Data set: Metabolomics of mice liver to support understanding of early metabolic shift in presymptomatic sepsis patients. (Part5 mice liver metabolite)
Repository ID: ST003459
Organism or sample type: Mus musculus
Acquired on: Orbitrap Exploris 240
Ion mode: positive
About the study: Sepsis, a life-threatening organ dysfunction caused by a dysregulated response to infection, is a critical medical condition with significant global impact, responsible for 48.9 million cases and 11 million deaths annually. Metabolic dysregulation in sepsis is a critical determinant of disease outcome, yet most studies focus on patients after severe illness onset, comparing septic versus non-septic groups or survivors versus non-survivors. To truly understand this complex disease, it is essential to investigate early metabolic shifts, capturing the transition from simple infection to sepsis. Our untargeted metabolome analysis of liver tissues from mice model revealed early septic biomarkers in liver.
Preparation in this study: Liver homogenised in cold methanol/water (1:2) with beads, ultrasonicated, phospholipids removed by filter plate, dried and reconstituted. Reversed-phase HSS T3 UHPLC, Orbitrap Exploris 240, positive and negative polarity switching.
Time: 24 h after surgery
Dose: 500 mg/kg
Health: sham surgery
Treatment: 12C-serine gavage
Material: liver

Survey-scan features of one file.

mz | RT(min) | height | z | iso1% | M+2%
743.393 | 6.76 | 3.2e5 | - | - | -
380.218 | 6.76 | 3.1e5 | - | - | -
500.768 | 6.76 | 2.9e5 | - | - | -
765.419 | 6.76 | 2.7e5 | - | - | -
529.279 | 6.76 | 2.7e5 | 2 | 71 | -
793.935 | 6.76 | 2.5e5 | - | - | -
718.738 | 6.76 | 2.4e5 | - | - | -
123.117 | 6.76 | 2.3e5 | - | - | -
742.418 | 6.76 | 2.2e5 | - | - | -
551.318 | 6.76 | 2.0e5 | - | - | -
681.845 | 6.76 | 1.7e5 | - | - | -
393.731 | 6.77 | 1.2e6 | 2 | 40 | -
86.096 | 6.77 | 1.0e6 | - | - | -
634.682 | 6.77 | 9.6e5 | 3 | 92 | -
626.387 | 6.77 | 8.1e5 | - | - | -
519.720 | 6.77 | 7.7e5 | - | - | -
193.143 | 6.77 | 3.8e5 | - | - | -
491.256 | 6.77 | 3.1e5 | - | - | -
820.439 | 6.77 | 2.4e5 | - | - | -
709.383 | 6.77 | 2.3e5 | - | - | -
577.337 | 6.77 | 2.1e5 | - | - | -
166.086 | 6.77 | 2.0e5 | - | - | -
293.123 | 6.77 | 1.7e5 | - | - | -
564.359 | 6.78 | 1.5e6 | 1 | 23 | -
362.208 | 6.78 | 1.3e6 | 1 | 22 | -
782.955 | 6.78 | 1.0e6 | - | - | -
309.145 | 6.78 | 1.0e6 | 1 | 32 | -
303.132 | 6.78 | 1.0e6 | - | - | -
782.811 | 6.78 | 9.4e5 | - | - | -
291.134 | 6.78 | 9.4e5 | - | - | -
913.278 | 6.78 | 9.3e5 | - | - | -
783.097 | 6.78 | 8.5e5 | - | - | -
913.112 | 6.78 | 8.1e5 | - | - | -
824.499 | 6.78 | 7.1e5 | 2 | 101 | -
472.782 | 6.78 | 7.1e5 | 2 | 40 | -
275.113 | 6.78 | 6.7e5 | - | - | -
782.669 | 6.78 | 6.0e5 | - | - | -
783.242 | 6.78 | 5.6e5 | - | - | -
913.444 | 6.78 | 5.5e5 | - | - | -
800.097 | 6.78 | 4.4e5 | 3 | 95 | -
